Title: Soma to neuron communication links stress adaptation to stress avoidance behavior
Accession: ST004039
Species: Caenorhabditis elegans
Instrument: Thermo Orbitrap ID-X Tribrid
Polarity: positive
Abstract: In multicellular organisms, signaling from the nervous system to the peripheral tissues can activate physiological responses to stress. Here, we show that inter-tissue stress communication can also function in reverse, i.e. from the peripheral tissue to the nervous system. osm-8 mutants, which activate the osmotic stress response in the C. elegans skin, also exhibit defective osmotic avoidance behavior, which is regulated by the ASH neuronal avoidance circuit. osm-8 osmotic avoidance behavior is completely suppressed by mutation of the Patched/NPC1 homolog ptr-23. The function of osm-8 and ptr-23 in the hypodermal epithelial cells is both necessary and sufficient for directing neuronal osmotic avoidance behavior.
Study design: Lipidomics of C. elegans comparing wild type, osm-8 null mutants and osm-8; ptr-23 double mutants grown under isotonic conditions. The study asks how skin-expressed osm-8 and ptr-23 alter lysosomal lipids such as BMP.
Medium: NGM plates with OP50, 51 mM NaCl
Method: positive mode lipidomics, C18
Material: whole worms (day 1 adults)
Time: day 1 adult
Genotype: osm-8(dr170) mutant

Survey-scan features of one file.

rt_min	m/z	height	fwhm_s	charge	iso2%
12.39	795.067	2.2e5	11	-	-
12.39	876.569	2.0e5	12	1	-
12.39	773.528	1.1e5	11	-	-
12.41	483.477	4.5e5	9	1	-
12.41	873.706	1.6e5	12	1	-
12.41	889.700	1.3e5	12	-	-
12.44	658.598	4.2e5	8	1	-
12.44	806.589	2.4e5	9	1	-
12.44	635.522	1.7e5	9	1	-
12.44	671.593	1.2e5	9	-	-
12.44	767.630	9.9e4	6	-	-
12.46	836.616	7.0e5	11	1	13
12.46	772.621	3.2e5	11	-	-
12.46	678.507	1.1e5	6	-	-
12.49	736.528	4.4e5	8	1	-
12.49	776.519	1.0e5	11	-	-
12.51	656.525	5.4e5	12	1	-
12.51	792.553	4.6e5	9	1	-
12.51	396.420	3.3e5	8	1	-
12.54	682.540	1.2e5	8	-	-
12.56	734.569	6.4e5	11	1	-
12.56	1041.590	3.1e5	12	1	39
12.56	853.643	1.1e5	6	-	-
12.59	788.520	6.5e5	11	1	12
12.59	1028.595	5.0e5	14	1	39
12.59	1000.564	4.1e5	14	1	42
12.59	1477.098	1.4e5	8	1	-
12.59	1070.642	1.3e5	12	1	-
12.62	806.606	8.8e5	9	1	17
12.62	710.559	1.0e5	6	-	-
12.64	759.634	2.6e5	9	1	-
12.64	618.509	2.4e5	11	1	-
12.64	781.616	2.3e5	8	1	-
12.64	497.529	1.4e5	9	-	-
12.64	804.692	1.2e5	8	1	-
12.64	461.508	1.1e5	8	-	-
12.67	782.565	2.5e5	17	-	-
12.69	742.538	9.7e5	11	1	11
12.69	844.582	7.4e5	9	1	17
12.69	880.653	2.7e5	9	1	-
12.69	408.223	1.5e5	137	-	-
12.72	347.226	1.1e5	43	-	-
12.74	460.290	2.1e5	43	-	-
12.74	763.632	1.1e5	8	-	-
12.77	350.217	4.6e5	40	1	-
12.77	300.180	2.3e5	43	-	-
12.77	790.535	1.6e5	9	1	-
12.77	490.337	1.5e5	43	-	-
12.77	336.238	1.3e5	40	-	-
12.77	482.296	1.2e5	37	-	-
12.77	441.209	9.8e4	37	-	-
12.79	780.553	9.8e5	11	1	-
12.79	434.275	2.6e5	43	1	-
12.79	446.311	2.1e5	38	-	-
12.79	362.254	1.5e5	38	-	-
12.79	504.353	1.2e5	40	-	-
12.79	802.535	1.0e5	6	-	-
12.79	407.247	1.0e5	44	-	-
12.79	383.168	1.0e5	37	-	-
12.79	397.183	9.7e4	38	-	-
12.82	836.616	6.5e5	11	1	15
12.82	520.311	1.3e5	43	-	-
12.82	410.275	1.3e5	35	-	-
12.82	861.633	1.2e5	9	-	-
12.84	758.569	5.8e5	9	1	-
12.84	833.603	2.9e5	11	1	-
12.84	462.306	2.7e5	43	-	-
12.84	478.389	2.5e5	38	-	-
12.84	318.227	1.7e5	41	-	-
12.84	807.586	1.4e5	9	-	-
12.84	394.243	1.4e5	41	-	-
12.84	832.582	1.4e5	9	-	-
12.84	341.157	1.2e5	40	-	-
12.84	724.527	1.0e5	8	-	-
12.87	692.522	8.1e5	11	1	10
12.87	448.290	4.4e5	43	1	-
12.87	752.520	3.5e5	11	1	-
12.87	478.301	2.5e5	40	-	-
12.87	438.270	1.8e5	38	-	-
12.87	506.332	1.8e5	40	-	-
12.87	368.228	1.5e5	37	-	-
12.87	385.183	1.3e5	40	-	-
12.87	476.322	1.2e5	43	-	-
12.87	339.141	1.1e5	34	-	-
12.87	1460.069	1.0e5	6	-	-
12.87	433.254	9.6e4	37	-	-
12.90	352.233	3.2e5	40	-	-
12.90	432.259	2.2e5	76	-	-
12.90	674.629	1.8e5	8	-	-
12.90	765.598	1.3e5	8	-	-
12.90	520.347	1.2e5	37	-	-
12.90	461.508	1.1e5	8	-	-
12.90	323.146	1.1e5	40	-	-
12.90	464.322	1.1e5	38	-	-
12.92	406.243	5.7e5	40	-	-
12.92	404.264	4.5e5	41	1	-
12.92	306.191	3.1e5	43	-	-
12.92	651.553	3.1e5	8	1	-
12.92	497.529	3.0e5	9	1	-
12.92	646.598	2.9e5	8	1	-
12.92	422.275	2.2e5	40	-	-
12.92	378.249	2.0e5	40	-	-
12.92	770.605	1.8e5	9	-	-
12.92	629.571	1.6e5	8	-	-
12.92	424.254	1.6e5	35	-	-
12.92	480.280	1.4e5	41	-	-
12.92	365.237	9.7e4	35	-	-
12.95	436.342	9.5e5	40	1	-
12.95	754.538	8.0e5	9	1	-
12.95	792.590	4.0e5	11	1	-
12.95	388.269	2.8e5	41	1	-
12.95	1034.798	2.4e5	11	1	-
12.95	738.543	2.1e5	8	1	-
12.95	522.327	1.9e5	37	-	-
12.95	466.301	1.9e5	34	-	-
12.95	366.248	1.6e5	38	-	-
12.95	444.295	1.5e5	70	-	-
12.95	329.157	1.3e5	35	-	-
12.95	358.259	1.3e5	37	-	-
12.95	517.902	1.2e5	9	2	-
12.95	374.290	9.7e4	46	-	-
12.97	762.545	1.4e5	8	-	-
12.97	430.316	1.4e5	40	-	-
12.97	782.604	1.3e5	9	-	-
12.97	421.254	1.0e5	41	-	-
13.00	761.616	7.0e5	15	1	12
13.00	803.591	1.6e5	9	1	-
13.00	311.146	1.1e5	43	-	-
13.02	734.569	5.4e5	9	1	-
13.02	726.505	2.3e5	9	1	-
13.05	798.561	1.4e5	8	-	-
13.07	782.567	8.1e5	15	1	-
13.07	1434.053	2.1e5	6	1	-
13.07	1464.099	1.4e5	8	1	-
13.10	818.638	6.8e5	12	1	16
13.10	1490.116	4.2e5	9	1	59
13.10	752.520	3.0e5	23	-	-
13.10	1460.068	2.8e5	8	1	-
13.12	682.540	3.0e5	17	1	-
13.12	786.562	2.8e5	18	-	-
13.15	822.601	5.9e5	11	1	-
13.15	784.581	1.2e5	15	2	-
13.17	605.550	2.5e5	11	1	-
13.17	873.705	2.1e5	14	1	-
13.17	887.720	1.5e5	11	1	-
13.17	903.714	1.4e5	12	1	-
13.20	797.591	2.4e5	9	2	-
13.20	786.538	2.0e5	9	-	-
13.20	777.564	1.9e5	12	1	-
13.20	787.565	1.9e5	6	-	-
13.20	824.558	1.8e5	12	1	-
13.20	809.083	1.6e5	8	-	-
13.20	799.546	1.4e5	14	-	-
13.20	890.584	1.3e5	14	1	-
13.20	786.525	1.1e5	9	-	-
13.22	1201.880	1.0e5	8	-	-
13.28	644.524	1.0e5	11	-	-
13.30	764.520	9.8e4	9	-	-
13.33	692.522	4.8e5	11	1	-
13.33	360.238	3.2e5	58	-	-
13.35	726.543	4.1e5	9	1	-
13.35	776.579	1.3e5	9	-	-
13.38	793.642	6.8e5	11	1	14
13.38	364.233	5.6e5	53	-	-
13.38	308.207	1.2e5	52	-	-
13.38	407.247	1.2e5	53	-	-
13.38	421.254	1.1e5	53	-	-
13.38	350.254	1.0e5	61	-	-
13.40	390.249	4.6e5	61	-	-
13.40	406.280	2.1e5	58	-	-
13.40	294.191	1.8e5	56	-	-
13.40	410.275	1.2e5	50	-	-
13.40	336.238	1.2e5	53	-	-
13.40	327.141	1.1e5	50	-	-
13.40	508.312	9.8e4	56	-	-
13.43	718.538	9.2e5	12	1	-
13.43	408.259	4.7e5	55	-	-
13.43	352.233	3.4e5	53	-	-
13.43	432.295	3.0e5	56	1	-
13.43	348.238	2.8e5	58	-	-
13.43	430.280	1.7e5	56	-	-
13.43	458.275	1.1e5	58	-	-
13.43	740.519	1.1e5	12	-	-
13.45	780.553	1.0e6	12	1	-
13.45	764.558	3.7e5	9	1	-
13.45	464.285	3.3e5	50	-	-
13.45	748.585	2.8e5	17	1	-
13.45	462.306	2.6e5	56	-	-
13.45	434.275	2.5e5	56	1	-
13.45	805.606	2.0e5	12	1	-
13.45	506.332	1.9e5	56	-	-
13.45	378.248	1.8e5	55	-	-
13.45	833.638	1.5e5	9	1	-
13.45	482.296	1.5e5	50	-	-
13.45	332.243	1.4e5	55	-	-
13.45	444.295	1.3e5	56	-	-
13.45	367.173	1.1e5	49	-	-
13.45	538.322	1.0e5	55	-	-
13.45	460.327	9.9e4	49	-	-
13.48	836.616	4.2e5	11	1	15
13.48	392.264	3.6e5	56	-	-
13.48	788.580	2.9e5	9	1	-
13.48	746.569	1.9e5	15	1	-
13.48	386.254	1.8e5	58	-	-
13.48	385.183	1.5e5	41	-	-
13.48	368.228	1.4e5	49	-	-
13.48	416.300	1.4e5	56	-	-
13.48	488.322	1.3e5	55	-	-
13.48	341.157	1.3e5	49	-	-
13.48	474.306	1.2e5	58	-	-
13.48	816.588	1.1e5	8	-	-
13.48	520.347	1.1e5	56	-	-
13.48	377.228	1.1e5	47	-	-
13.48	377.236	1.0e5	40	-	-
13.48	502.337	1.0e5	58	-	-
13.48	810.563	9.8e4	6	-	-
13.48	562.358	9.8e4	55	-	-
13.50	420.259	4.7e5	58	-	-
13.50	302.196	3.0e5	105	-	-
13.50	466.301	1.8e5	53	-	-
13.50	522.327	1.8e5	55	1	-
13.50	504.316	1.7e5	53	-	-
13.50	1034.797	1.7e5	9	1	-
13.50	304.212	1.6e5	59	-	-
13.50	366.248	1.4e5	59	-	-
13.50	329.157	1.4e5	52	-	-
13.50	372.274	1.4e5	56	-	-
13.50	295.115	1.2e5	50	-	-
13.50	383.168	1.1e5	53	-	-
13.50	426.270	1.1e5	52	-	-
13.50	365.236	1.1e5	37	-	-
13.50	397.183	1.1e5	49	-	-
13.50	436.290	1.0e5	55	-	-
13.50	479.392	1.0e5	52	-	-
13.53	418.280	2.5e5	56	-	-
13.53	784.585	1.5e5	11	1	-
13.53	738.543	1.5e5	9	1	-
13.53	424.254	1.4e5	49	-	-
13.53	518.332	1.3e5	55	-	-
13.53	676.527	1.2e5	9	-	-
13.53	700.527	1.1e5	11	-	-
13.53	323.146	1.1e5	53	-	-
13.53	632.525	1.0e5	14	-	-
13.53	449.294	1.0e5	56	-	-
13.56	438.270	1.8e5	52	-	-
13.56	390.285	1.3e5	56	-	-
13.56	414.269	1.2e5	56	-	-
13.58	658.519	1.7e5	6	-	-
13.58	376.269	1.5e5	55	-	-
13.58	700.566	1.4e5	6	-	-
13.58	794.570	1.3e5	12	1	-
13.58	434.311	1.2e5	53	-	-
13.58	671.515	1.1e5	6	-	-
13.58	474.342	1.0e5	55	-	-
13.58	382.243	1.0e5	53	-	-
13.58	409.263	1.0e5	53	-	-
13.61	848.616	9.0e5	9	1	14
13.61	790.535	1.9e5	9	1	-
13.61	480.280	1.6e5	50	-	-
13.61	421.262	1.0e5	35	-	-
13.61	536.343	1.0e5	58	-	-
13.63	772.585	5.6e5	11	1	-
13.63	821.602	2.3e5	11	-	-
13.63	450.306	1.8e5	53	-	-
13.63	416.264	1.6e5	56	-	-
13.66	778.595	7.1e5	9	1	-
13.66	413.266	4.5e5	56	-	-
13.66	834.598	4.0e5	9	1	-
13.66	478.389	2.8e5	53	-	-
13.66	658.540	2.1e5	9	-	-
13.66	492.316	1.2e5	55	-	-
13.66	274.274	1.2e5	53	-	-
13.68	808.620	1.6e5	9	1	-
13.68	787.065	1.1e5	6	2	-
13.71	644.525	6.2e5	9	1	13
13.71	672.556	1.6e5	9	1	-
13.71	649.480	1.5e5	9	-	-
13.71	776.558	9.9e4	6	-	-
13.73	846.598	7.3e5	11	1	-
13.73	728.559	7.0e5	9	1	11
13.73	550.628	2.5e5	11	1	-
13.76	446.311	2.1e5	56	-	-
13.76	742.539	1.0e5	6	-	-
13.78	882.669	4.0e5	9	1	16
13.78	772.525	3.9e5	9	1	-
13.78	692.522	3.2e5	9	1	-
13.78	941.680	2.7e5	9	1	-
13.78	778.535	1.3e5	11	-	-
13.81	770.605	3.2e5	9	1	-
13.81	1468.073	2.0e5	8	1	-
13.81	865.650	1.4e5	8	-	-
13.81	628.499	1.0e5	58	-	-
13.81	664.527	9.7e4	6	-	-
13.84	1474.084	1.1e5	8	-	-
13.86	740.520	2.9e5	20	1	-
13.86	1436.068	2.0e5	9	1	35
13.89	780.553	9.9e5	9	1	-
13.89	763.595	1.1e5	11	-	-
13.91	1462.084	6.4e5	9	1	47
13.91	1488.100	6.2e5	8	1	46
13.91	1492.132	2.1e5	11	1	46
13.91	806.638	1.2e5	8	-	-
13.91	1484.066	1.2e5	11	1	-
13.91	433.254	1.1e5	49	-	-
13.94	766.535	6.9e5	12	1	11
13.94	832.653	6.2e5	11	1	12
13.94	494.296	1.6e5	59	-	-
13.94	831.658	1.2e5	9	-	-
13.96	796.582	6.5e5	12	1	-
13.96	745.621	6.0e5	11	1	13
13.96	702.542	2.3e5	11	1	-
13.96	274.201	1.0e5	53	-	-
13.99	774.483	2.0e5	9	1	-
13.99	794.606	1.2e5	6	-	-
14.01	729.425	6.1e5	15	1	23
14.06	786.638	3.1e5	6	-	-
14.06	483.477	2.5e5	8	1	-
14.06	798.093	2.1e5	6	-	-
14.09	873.705	1.7e5	9	1	-
14.09	887.720	1.0e5	6	-	-
14.11	786.562	2.2e5	6	-	-
14.11	600.468	1.3e5	230	-	-
14.14	556.442	1.4e5	254	-	-
14.19	740.559	4.6e5	6	-	-
14.19	758.568	4.1e5	8	-	-
14.19	607.378	3.8e5	12	-	-
14.22	607.391	9.2e5	9	-	-
14.22	814.622	2.8e5	27	-	-
14.22	694.495	2.4e5	12	-	-
14.24	1438.077	7.3e5	6	1	-
14.24	778.590	6.2e5	9	1	-
14.24	1463.061	4.7e5	11	1	-
14.24	339.289	3.5e5	11	-	-
14.27	680.449	1.0e6	11	-	-
14.27	723.530	6.3e5	14	1	-
14.27	1380.985	6.1e5	6	-	-
14.27	1404.022	5.1e5	5	-	-
14.27	793.564	4.1e5	14	-	-
14.27	822.598	4.0e5	24	-	-
14.27	701.409	3.0e5	11	-	-
14.27	730.538	2.6e5	9	-	-
14.29	748.584	8.9e5	6	-	-
14.29	758.609	5.0e5	12	1	-
14.29	728.556	3.5e5	12	-	-
14.29	1071.760	2.7e5	11	-	-
14.32	802.596	4.1e5	12	-	-
14.32	797.614	3.6e5	14	-	-
14.32	1327.002	1.7e5	6	-	-
14.34	1349.075	3.2e5	6	1	-
14.34	620.524	1.5e5	9	-	-
14.37	769.608	6.3e5	9	1	-
14.37	684.613	5.0e5	8	1	-
14.37	469.498	4.6e5	8	1	-
14.37	433.476	3.6e5	6	-	-
14.37	742.692	2.9e5	6	-	-
14.37	796.583	2.8e5	11	1	-
14.37	776.580	2.7e5	9	1	-
14.37	746.532	1.8e5	8	-	-
14.37	304.212	1.4e5	24	-	-
14.39	728.676	9.3e5	8	1	-
14.39	836.616	7.3e5	9	1	-
14.39	632.525	4.0e5	9	1	-
14.39	714.660	1.9e5	6	-	-
14.39	374.217	1.9e5	283	-	-
14.39	700.645	1.7e5	6	-	-
14.39	488.322	1.2e5	24	-	-
14.42	838.631	5.5e5	9	1	15
14.42	448.290	4.2e5	23	-	-
14.42	466.301	1.8e5	23	-	-
14.42	318.227	1.5e5	24	-	-
14.42	804.551	1.1e5	6	-	-
14.44	686.572	7.7e5	9	1	15
14.44	663.495	7.4e5	9	1	10
14.44	796.620	2.6e5	9	-	-
14.44	504.353	1.1e5	20	-	-
14.44	397.183	1.0e5	20	-	-
14.47	726.543	9.6e5	8	1	-
14.47	348.238	2.7e5	23	-	-
14.47	402.248	2.3e5	24	-	-
14.47	416.264	1.6e5	24	-	-
14.47	410.275	1.3e5	18	-	-
14.47	251.164	1.1e5	251	-	-
14.47	834.597	1.1e5	11	-	-
14.49	740.558	1.8e5	12	-	-
14.49	438.269	1.8e5	21	-	-
14.49	385.183	1.3e5	23	-	-
14.49	480.317	1.1e5	21	-	-
14.52	714.543	8.6e5	14	1	-
14.52	766.535	4.3e5	9	1	-
14.52	334.222	3.5e5	24	1	-
14.52	418.243	2.6e5	273	-	-
14.52	850.631	2.0e5	8	1	-
14.52	288.180	1.9e5	239	-	-
14.52	756.554	1.7e5	12	-	-
14.55	728.559	4.9e5	9	1	-
14.55	364.233	4.9e5	27	1	-
14.55	464.285	3.3e5	24	-	-
14.55	306.191	3.0e5	24	-	-
14.55	777.611	2.9e5	21	1	-
14.55	1476.100	2.5e5	9	1	54
